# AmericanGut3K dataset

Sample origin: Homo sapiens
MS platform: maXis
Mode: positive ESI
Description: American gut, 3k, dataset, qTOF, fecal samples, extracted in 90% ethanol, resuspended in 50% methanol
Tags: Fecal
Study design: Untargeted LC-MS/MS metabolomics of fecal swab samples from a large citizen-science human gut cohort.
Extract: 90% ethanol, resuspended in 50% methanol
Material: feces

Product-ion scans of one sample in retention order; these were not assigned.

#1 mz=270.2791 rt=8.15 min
peak  ProductMz  Abund %
1  97.098  4
2  200.126  4
3  252.267  4
4  266.898  3
5  270.281  100

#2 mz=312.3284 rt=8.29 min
peak  ProductMz  Abund %
1  83.084  5
2  85.101  4
3  123.079  5
4  141.137  7
5  153.086  5
6  210.193  4
7  270.280  16
8  275.280  5
9  310.306  8
10  312.324  100

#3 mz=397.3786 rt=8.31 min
peak  ProductMz  Abund %
1  97.104  53
2  135.118  100
3  147.116  53
4  148.118  32
5  161.132  44
6  173.133  37
7  175.147  34
8  229.198  43
9  395.302  78
10  395.350  49

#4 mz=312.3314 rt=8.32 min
peak  ProductMz  Abund %
1  85.063  4
2  89.056  3
3  254.101  2
4  258.866  3
5  270.277  4
6  273.294  3
7  283.026  3
8  310.269  4
9  312.327  100

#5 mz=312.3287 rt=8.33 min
peak  ProductMz  Abund %
1  85.100  7
2  130.080  6
3  151.042  7
4  254.148  6
5  256.124  8
6  256.272  5
7  270.286  10
8  310.258  4
9  310.314  4
10  312.327  100

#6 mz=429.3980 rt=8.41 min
peak  ProductMz  Abund %
1  109.101  100
2  127.113  15
3  165.091  7
4  195.183  5
5  267.265  6
6  393.370  19
7  411.380  13
8  412.384  8
9  427.305  9
10  427.353  16

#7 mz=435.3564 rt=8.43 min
peak  ProductMz  Abund %
1  98.984  100
2  99.081  5
3  112.993  5
4  117.076  5
5  126.069  4
6  191.104  7
7  196.994  5
8  267.174  15
9  432.353  7
10  433.296  15

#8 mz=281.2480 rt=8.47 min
peak  ProductMz  Abund %
1  81.067  36
2  111.113  41
3  155.142  32
4  163.152  30
5  220.905  46
6  240.282  66
7  245.232  30
8  263.240  36
9  266.284  42
10  281.249  100

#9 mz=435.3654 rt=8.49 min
peak  ProductMz  Abund %
1  98.984  100
2  112.119  5
3  116.993  11
4  122.099  5
5  166.097  6
6  192.138  7
7  199.170  9
8  213.008  7
9  214.987  7
10  267.183  10

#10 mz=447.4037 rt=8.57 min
peak  ProductMz  Abund %
1  85.099  16
2  89.058  38
3  113.133  20
4  133.090  26
5  165.090  17
6  195.122  37
7  311.296  100
8  312.296  26
9  445.239  45
10  447.408  69

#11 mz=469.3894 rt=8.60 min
peak  ProductMz  Abund %
1  133.088  3
2  147.117  4
3  151.091  4
4  227.047  3
5  240.264  3
6  326.286  3
7  466.495  4
8  466.532  11
9  467.332  51
10  469.388  100

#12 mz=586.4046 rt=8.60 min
peak  ProductMz  Abund %
1  81.032  7
2  89.060  7
3  171.139  9
4  215.127  8
5  227.201  100
6  228.203  25
7  371.368  6
8  582.908  7
9  583.427  16
10  584.388  14

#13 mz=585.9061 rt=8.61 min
peak  ProductMz  Abund %
1  95.085  6
2  133.085  8
3  199.138  7
4  227.200  100
5  279.188  8
6  309.278  7
7  345.349  7
8  582.904  6
9  583.426  13
10  585.905  11

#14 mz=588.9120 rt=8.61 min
peak  ProductMz  Abund %
1  87.044  7
2  227.200  100
3  228.206  12
4  229.207  7
5  310.309  11
6  311.294  18
7  585.436  17
8  585.902  11
9  586.436  18
10  587.410  13

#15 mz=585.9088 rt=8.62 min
peak  ProductMz  Abund %
1  117.094  12
2  133.086  8
3  151.148  6
4  175.135  9
5  199.131  10
6  199.166  7
7  227.201  100
8  255.233  8
9  582.906  7
10  585.907  29

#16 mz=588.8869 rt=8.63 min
peak  ProductMz  Abund %
1  173.154  7
2  227.200  100
3  228.204  14
4  310.307  8
5  311.294  11
6  585.445  8
7  585.911  29
8  586.059  7
9  586.419  11
10  588.886  72

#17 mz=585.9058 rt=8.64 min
peak  ProductMz  Abund %
1  86.058  8
2  121.098  9
3  133.086  9
4  183.171  14
5  215.137  10
6  227.201  100
7  228.203  36
8  400.238  10
9  583.379  9
10  585.908  44

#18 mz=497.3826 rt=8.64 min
peak  ProductMz  Abund %
1  87.046  7
2  98.984  7
3  126.024  5
4  135.118  4
5  258.137  4
6  267.179  4
7  350.780  4
8  494.562  21
9  495.569  10
10  497.380  100

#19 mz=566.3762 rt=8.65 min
peak  ProductMz  Abund %
1  177.112  6
2  199.166  6
3  227.200  100
4  228.204  11
5  255.234  5
6  310.311  12
7  311.294  24
8  563.887  4
9  564.388  7
10  566.371  88

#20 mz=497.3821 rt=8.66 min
peak  ProductMz  Abund %
1  85.103  4
2  97.102  8
3  211.144  4
4  261.163  4
5  265.164  3
6  267.162  5
7  401.306  4
8  494.564  21
9  495.571  4
10  497.379  100

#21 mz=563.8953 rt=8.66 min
peak  ProductMz  Abund %
1  131.071  12
2  177.115  12
3  227.199  100
4  282.281  25
5  310.312  29
6  311.297  57
7  312.297  19
8  561.342  13
9  562.325  12
10  563.900  26

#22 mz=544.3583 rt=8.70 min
peak  ProductMz  Abund %
1  83.084  7
2  99.079  8
3  133.083  7
4  227.200  52
5  311.299  10
6  312.299  9
7  496.336  7
8  541.412  8
9  542.384  11
10  544.358  100

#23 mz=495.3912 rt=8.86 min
peak  ProductMz  Abund %
1  87.045  8
2  98.985  100
3  116.998  6
4  153.169  5
5  267.176  21
6  268.185  5
7  407.380  5
8  435.373  22
9  436.304  4
10  492.562  5

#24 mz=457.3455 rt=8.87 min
peak  ProductMz  Abund %
1  97.101  5
2  159.084  6
3  230.120  6
4  271.224  5
5  328.722  6
6  347.055  6
7  419.087  5
8  437.429  7
9  441.342  7
10  457.340  100

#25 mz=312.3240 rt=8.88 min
peak  ProductMz  Abund %
1  97.098  94
2  157.068  65
3  163.155  76
4  184.112  100
5  223.142  97
6  226.216  53
7  266.864  47

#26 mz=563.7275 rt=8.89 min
peak  ProductMz  Abund %
1  117.090  45
2  126.096  17
3  175.133  23
4  282.274  68
5  299.305  27
6  302.208  18
7  310.309  100
8  311.315  26
9  327.330  26
10  561.325  63

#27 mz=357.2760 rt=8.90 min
peak  ProductMz  Abund %
1  81.070  6
2  147.114  9
3  173.131  8
4  216.169  6
5  219.183  7
6  257.230  7
7  321.258  6
8  340.273  6
9  355.277  11
10  357.277  100

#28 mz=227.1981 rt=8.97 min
peak  ProductMz  Abund %
1  95.082  8
2  97.060  8
3  167.177  11
4  184.212  10
5  227.198  100

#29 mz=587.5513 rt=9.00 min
peak  ProductMz  Abund %
1  87.042  11
2  117.093  11
3  175.131  13
4  214.142  13
5  256.162  9
6  363.055  11
7  419.119  10
8  585.412  13
9  585.468  27
10  587.546  100

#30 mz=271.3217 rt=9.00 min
peak  ProductMz  Abund %
1  81.070  13
2  234.152  17
3  271.320  100

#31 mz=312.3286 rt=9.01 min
peak  ProductMz  Abund %
1  97.064  7
2  184.171  8
3  251.173  7
4  266.207  9
5  270.281  7
6  279.223  9
7  293.086  9
8  294.320  7
9  310.346  8
10  312.325  100

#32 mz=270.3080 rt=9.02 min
peak  ProductMz  Abund %
1  85.100  100
2  109.097  38
3  113.132  33
4  189.051  21
5  210.196  26
6  211.076  20
7  226.255  31

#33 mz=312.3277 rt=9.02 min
peak  ProductMz  Abund %
1  83.085  13
2  84.079  11
3  129.072  8
4  149.131  10
5  196.094  7
6  198.218  9
7  270.309  7
8  271.237  10
9  296.329  8
10  312.325  100

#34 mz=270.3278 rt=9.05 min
peak  ProductMz  Abund %
1  85.099  100
2  189.082  62
3  230.149  52
4  233.193  35

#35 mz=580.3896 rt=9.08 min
peak  ProductMz  Abund %
1  117.089  25
2  175.135  15
3  186.122  26
4  227.197  16
5  233.176  16
6  255.236  35
7  565.543  13
8  577.918  15
9  578.420  17
10  580.390  100

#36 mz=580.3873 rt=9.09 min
peak  ProductMz  Abund %
1  81.031  14
2  117.092  20
3  175.133  9
4  215.147  9
5  227.202  36
6  255.230  18
7  283.269  9
8  577.914  17
9  578.408  9
10  580.389  100

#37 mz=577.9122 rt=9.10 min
peak  ProductMz  Abund %
1  81.031  50
2  117.091  100
3  186.124  31
4  199.173  34
5  215.141  31
6  227.205  57
7  244.166  30
8  575.380  33
9  575.417  47
10  577.913  50

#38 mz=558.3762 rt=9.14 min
peak  ProductMz  Abund %
1  87.043  13
2  124.085  35
3  133.086  9
4  227.200  18
5  228.201  7
6  255.234  12
7  515.324  8
8  556.360  6
9  556.394  12
10  558.377  100

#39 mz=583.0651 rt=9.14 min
peak  ProductMz  Abund %
1  87.044  18
2  117.092  23
3  175.131  24
4  186.127  25
5  579.535  19
6  580.046  18
7  580.383  62
8  580.525  24
9  580.898  100
10  581.383  23

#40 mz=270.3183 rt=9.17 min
peak  ProductMz  Abund %
1  85.103  9
2  111.080  1
3  141.164  2
4  192.179  2
5  197.128  2
6  252.037  2
7  270.315  100

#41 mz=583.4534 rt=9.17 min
peak  ProductMz  Abund %
1  117.092  19
2  175.136  10
3  215.148  12
4  244.171  9
5  282.296  10
6  310.301  9
7  580.388  19
8  580.888  10
9  581.320  9
10  583.456  100

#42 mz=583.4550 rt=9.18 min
peak  ProductMz  Abund %
1  87.046  5
2  89.062  7
3  175.129  7
4  233.172  5
5  244.166  6
6  371.239  5
7  580.389  8
8  580.539  5
9  581.436  54
10  583.454  100

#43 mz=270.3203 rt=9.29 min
peak  ProductMz  Abund %
1  85.101  100
2  161.011  37
3  183.102  38
4  231.129  33

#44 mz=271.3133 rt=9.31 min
peak  ProductMz  Abund %
1  85.102  100
2  124.077  31
3  230.138  28
4  249.171  38

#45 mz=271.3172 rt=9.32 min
peak  ProductMz  Abund %
1  85.101  45
2  127.136  23
3  148.091  28
4  158.153  17
5  181.157  12
6  271.314  100

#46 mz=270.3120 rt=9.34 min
peak  ProductMz  Abund %
1  127.098  3
2  163.124  3
3  227.143  3
4  251.139  2
5  270.315  100

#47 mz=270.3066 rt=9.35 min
peak  ProductMz  Abund %
1  85.085  85
2  147.110  70
3  165.068  100
4  208.178  91

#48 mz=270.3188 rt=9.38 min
peak  ProductMz  Abund %
1  99.116  64
2  172.113  69
3  184.885  72
4  228.123  100
5  229.070  67
6  230.136  47
7  255.149  44

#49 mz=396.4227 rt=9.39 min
peak  ProductMz  Abund %
1  172.171  4
2  183.171  2
3  200.199  2
4  256.264  3
5  284.298  2
6  299.157  3
7  377.326  8
8  394.218  5
9  394.338  4
10  396.419  100

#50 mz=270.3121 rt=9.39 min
peak  ProductMz  Abund %
1  85.101  3
2  160.086  2
3  214.175  2
4  253.195  3
5  270.316  100

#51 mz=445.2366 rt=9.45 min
peak  ProductMz  Abund %
1  89.049  11
2  135.117  13
3  177.091  12
4  190.099  11
5  218.926  11
6  275.164  14
7  357.211  15
8  399.232  20
9  443.333  31
10  445.240  100

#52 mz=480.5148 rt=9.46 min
peak  ProductMz  Abund %
1  87.041  16
2  98.984  6
3  227.192  8
4  282.192  8
5  311.130  13
6  311.282  6
7  364.316  6
8  424.177  8
9  477.269  16
10  480.517  100

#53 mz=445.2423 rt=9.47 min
peak  ProductMz  Abund %
1  123.122  10
2  165.091  8
3  175.065  10
4  218.150  10
5  399.233  25
6  401.242  9
7  428.357  8
8  443.292  11
9  443.331  57
10  445.239  100

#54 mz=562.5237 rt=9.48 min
peak  ProductMz  Abund %
1  264.267  67
2  265.269  37
3  282.282  100
4  310.308  79
5  311.318  18
6  327.346  19
7  544.506  91
8  559.376  66
9  560.389  42
10  560.549  18

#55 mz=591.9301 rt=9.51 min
peak  ProductMz  Abund %
1  95.084  60
2  156.100  50
3  227.203  75
4  283.258  46
5  309.330  43
6  310.308  80
7  588.417  100
8  588.553  59
9  589.354  62
10  590.368  59

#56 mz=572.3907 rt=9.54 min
peak  ProductMz  Abund %
1  101.060  15
2  255.231  20
3  283.267  26
4  552.531  21
5  569.319  26
6  569.575  17
7  570.318  16
8  570.421  23
9  570.467  22
10  572.393  100

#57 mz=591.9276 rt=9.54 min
peak  ProductMz  Abund %
1  211.211  34
2  218.101  31
3  221.135  35
4  236.244  36
5  283.263  88
6  310.304  40
7  339.295  62
8  443.338  32
9  589.365  100
10  589.443  40

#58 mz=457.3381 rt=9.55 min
peak  ProductMz  Abund %
1  255.109  7
2  260.167  10
3  286.994  6
4  289.146  7
5  291.112  6
6  416.239  6
7  454.381  7
8  455.283  7
9  455.337  14
10  457.344  100

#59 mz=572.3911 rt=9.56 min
peak  ProductMz  Abund %
1  87.045  14
2  227.199  14
3  255.240  16
4  284.262  11
5  310.272  14
6  569.313  17
7  570.321  10
8  570.491  11
9  570.540  15
10  572.395  100

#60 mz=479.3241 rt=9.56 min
peak  ProductMz  Abund %
1  98.983  100
2  100.990  8
3  207.123  10
4  267.172  21
5  268.179  16
6  312.132  9
7  435.358  8
8  436.366  8
9  459.277  10
10  479.321  81

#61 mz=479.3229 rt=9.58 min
peak  ProductMz  Abund %
1  98.984  78
2  116.994  10
3  267.174  13
4  410.451  4
5  435.154  4
6  435.238  4
7  435.358  9
8  436.360  8
9  477.300  4
10  479.326  100

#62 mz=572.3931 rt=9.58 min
peak  ProductMz  Abund %
1  237.223  16
2  266.285  14
3  283.268  19
4  535.529  17
5  552.537  36
6  569.306  19
7  570.321  16
8  570.476  19
9  570.548  69
10  572.390  100

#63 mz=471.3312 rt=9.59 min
peak  ProductMz  Abund %
1  98.985  9
2  193.119  8
3  198.954  7
4  239.160  8
5  423.338  8
6  435.353  9
7  442.819  8
8  467.650  7
9  469.196  6
10  471.333  100

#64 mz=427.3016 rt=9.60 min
peak  ProductMz  Abund %
1  83.086  10
2  91.046  11
3  99.119  9
4  146.102  8
5  149.131  11
6  163.119  10
7  165.091  31
8  424.490  9
9  425.289  19
10  427.305  100

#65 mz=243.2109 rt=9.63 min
peak  ProductMz  Abund %
1  113.134  50
2  133.078  59
3  180.783  77
4  224.136  100
5  225.155  68
6  227.115  55

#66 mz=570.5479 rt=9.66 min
peak  ProductMz  Abund %
1  111.120  11
2  159.137  11
3  266.284  27
4  284.294  21
5  301.304  11
6  534.522  18
7  552.538  64
8  553.539  23
9  567.452  13
10  570.548  100

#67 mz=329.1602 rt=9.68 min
peak  ProductMz  Abund %
1  98.983  6
2  204.144  9
3  327.097  11
4  327.253  7
5  327.381  10
6  329.159  100

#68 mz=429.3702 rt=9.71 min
peak  ProductMz  Abund %
1  132.055  8
2  149.099  14
3  153.998  10
4  165.089  23
5  167.066  11
6  189.122  10
7  275.194  8
8  427.302  59
9  427.406  9
10  429.370  100

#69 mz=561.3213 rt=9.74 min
peak  ProductMz  Abund %
1  117.093  6
2  124.086  7
3  128.066  6
4  163.150  6
5  227.197  8
6  282.282  7
7  515.326  12
8  559.383  100
9  559.516  6
10  561.324  62

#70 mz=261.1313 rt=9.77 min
peak  ProductMz  Abund %
1  124.069  8
2  138.100  10
3  261.131  100

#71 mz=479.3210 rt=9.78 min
peak  ProductMz  Abund %
1  98.985  62
2  116.992  8
3  124.934  8
4  185.118  5
5  266.086  6
6  311.135  21
7  352.382  6
8  435.341  5
9  459.275  7
10  479.322  100

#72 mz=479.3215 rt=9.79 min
peak  ProductMz  Abund %
1  98.985  65
2  124.938  7
3  145.081  4
4  161.057  4
5  285.197  5
6  311.144  12
7  359.031  4
8  435.371  15
9  477.421  4
10  479.323  100

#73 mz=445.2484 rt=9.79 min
peak  ProductMz  Abund %
1  94.112  42
2  107.967  28
3  161.097  23
4  165.089  24
5  204.160  26
6  219.013  34
7  299.156  33
8  399.233  31
9  443.305  76
10  443.335  100

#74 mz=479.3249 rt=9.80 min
peak  ProductMz  Abund %
1  98.985  29
2  116.994  3
3  124.935  4
4  135.114  5
5  204.986  3
6  227.004  2
7  321.139  4
8  435.355  3
9  436.362  7
10  479.323  100

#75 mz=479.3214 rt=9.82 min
peak  ProductMz  Abund %
1  98.985  28
2  221.130  4
3  256.272  4
4  267.177  5
5  268.175  4
6  311.133  12
7  437.369  4
8  465.210  4
9  477.308  4
10  479.323  100

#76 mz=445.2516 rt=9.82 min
peak  ProductMz  Abund %
1  96.087  22
2  162.908  13
3  231.133  15
4  341.197  28
5  369.229  21
6  387.164  14
7  399.236  61
8  423.949  25
9  428.347  15
10  443.332  100

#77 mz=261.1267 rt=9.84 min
peak  ProductMz  Abund %
1  90.977  100
2  122.067  86
3  147.066  86
4  156.837  59
5  164.108  86
6  191.061  62

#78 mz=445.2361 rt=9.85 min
peak  ProductMz  Abund %
1  99.078  9
2  187.036  7
3  205.124  6
4  266.107  6
5  399.240  13
6  402.144  8
7  426.322  6
8  427.354  6
9  443.333  42
10  445.239  100

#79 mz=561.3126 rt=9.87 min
peak  ProductMz  Abund %
1  124.090  12
2  128.079  8
3  255.223  10
4  282.281  11
5  310.313  24
6  384.007  10
7  515.312  9
8  558.874  8
9  559.377  100
10  559.510  40

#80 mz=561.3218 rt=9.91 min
peak  ProductMz  Abund %
1  105.072  7
2  133.084  5
3  138.052  5
4  264.270  6
5  505.989  5
6  515.312  18
7  516.312  8
8  559.383  93
9  559.515  19
10  561.323  100

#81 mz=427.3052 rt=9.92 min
peak  ProductMz  Abund %
1  153.091  9
2  165.090  7
3  205.131  6
4  355.226  10
5  362.215  7
6  424.278  8
7  424.435  11
8  425.224  7
9  425.286  12
10  427.303  100

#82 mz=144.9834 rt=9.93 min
peak  ProductMz  Abund %
1  121.965  100
2  126.966  7
3  131.961  63
4  144.981  76

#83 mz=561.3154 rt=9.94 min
peak  ProductMz  Abund %
1  264.269  10
2  310.335  11
3  479.319  10
4  515.311  8
5  516.320  9
6  546.523  8
7  547.556  7
8  559.382  100
9  559.434  11
10  559.515  32

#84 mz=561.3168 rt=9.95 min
peak  ProductMz  Abund %
1  95.046  6
2  264.271  28
3  458.284  8
4  514.910  6
5  515.326  8
6  546.526  10
7  559.382  43
8  559.466  10
9  559.517  22
10  561.323  100

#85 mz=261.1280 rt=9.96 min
peak  ProductMz  Abund %
1  90.978  9
2  130.862  10
3  259.082  8
4  261.132  100

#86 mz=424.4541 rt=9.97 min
peak  ProductMz  Abund %
1  90.974  5
2  103.036  4
3  127.149  5
4  133.087  4
5  200.200  10
6  256.261  5
7  318.053  4
8  378.347  5
9  422.229  5
10  424.450  100

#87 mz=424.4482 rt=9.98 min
peak  ProductMz  Abund %
1  123.057  7
2  133.083  7
3  161.080  7
4  195.126  6
5  319.363  8
6  359.182  7
7  421.178  6
8  422.224  12
9  422.444  9
10  424.450  100

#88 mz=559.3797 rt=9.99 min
peak  ProductMz  Abund %
1  87.045  29
2  101.068  13
3  151.114  9
4  322.214  8
5  443.388  9
6  457.231  7
7  515.323  16
8  556.381  8
9  557.366  8
10  559.380  100

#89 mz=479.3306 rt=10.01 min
peak  ProductMz  Abund %
1  124.935  6
2  133.084  4
3  138.059  5
4  163.116  3
5  177.114  5
6  309.117  4
7  431.368  5
8  476.407  5
9  477.402  7
10  479.324  100

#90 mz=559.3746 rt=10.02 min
peak  ProductMz  Abund %
1  87.045  18
2  124.088  19
3  229.048  7
4  259.119  6
5  296.245  6
6  349.254  6
7  447.322  7
8  556.375  6
9  557.375  13
10  559.381  100

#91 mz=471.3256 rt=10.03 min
peak  ProductMz  Abund %
1  187.032  6
2  202.040  5
3  205.087  7
4  228.176  5
5  296.152  5
6  388.129  5
7  469.227  5
8  469.317  5
9  469.766  5
10  471.329  100

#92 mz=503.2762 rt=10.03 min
peak  ProductMz  Abund %
1  96.924  4
2  124.934  4
3  269.135  4
4  437.202  5
5  457.279  15
6  465.011  4
7  476.446  5
8  501.294  5
9  501.371  12
10  503.282  100

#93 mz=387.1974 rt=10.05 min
peak  ProductMz  Abund %
1  123.944  7
2  217.043  4
3  218.918  5
4  333.160  6
5  341.187  8
6  369.187  4
7  371.226  10
8  372.227  4
9  385.256  16
10  387.198  100

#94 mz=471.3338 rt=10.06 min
peak  ProductMz  Abund %
1  87.044  5
2  322.686  7
3  386.987  5
4  427.268  5
5  429.187  5
6  468.429  5
7  468.484  5
8  468.538  10
9  469.305  10
10  471.330  100

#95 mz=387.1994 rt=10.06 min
peak  ProductMz  Abund %
1  216.923  4
2  275.250  5
3  321.823  4
4  326.145  6
5  341.193  9
6  342.212  6
7  352.311  4
8  382.663  4
9  385.255  15
10  387.201  100

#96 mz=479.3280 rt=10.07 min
peak  ProductMz  Abund %
1  98.983  12
2  124.938  4
3  203.809  2
4  283.271  3
5  311.132  3
6  411.126  2
7  476.335  3
8  477.234  4
9  477.284  3
10  479.322  100

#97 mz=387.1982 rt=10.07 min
peak  ProductMz  Abund %
1  291.890  9
2  310.775  5
3  317.132  8
4  340.230  8
5  341.195  12
6  342.103  5
7  342.162  5
8  385.252  24
9  385.287  15
10  387.199  100

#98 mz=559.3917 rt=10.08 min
peak  ProductMz  Abund %
1  87.044  18
2  88.045  7
3  457.278  6
4  469.320  7
5  530.101  6
6  556.373  9
7  557.358  8
8  557.446  8
9  557.572  9
10  559.384  100

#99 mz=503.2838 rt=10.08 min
peak  ProductMz  Abund %
1  241.111  5
2  322.142  5
3  325.335  5
4  399.232  5
5  433.230  6
6  457.282  12
7  459.278  5
8  501.257  8
9  501.373  10
10  503.283  100

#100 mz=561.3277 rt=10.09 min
peak  ProductMz  Abund %
1  264.270  9
2  310.319  7
3  387.332  7
4  446.000  7
5  514.342  7
6  559.127  6
7  559.324  7
8  559.382  74
9  559.526  24
10  561.327  100
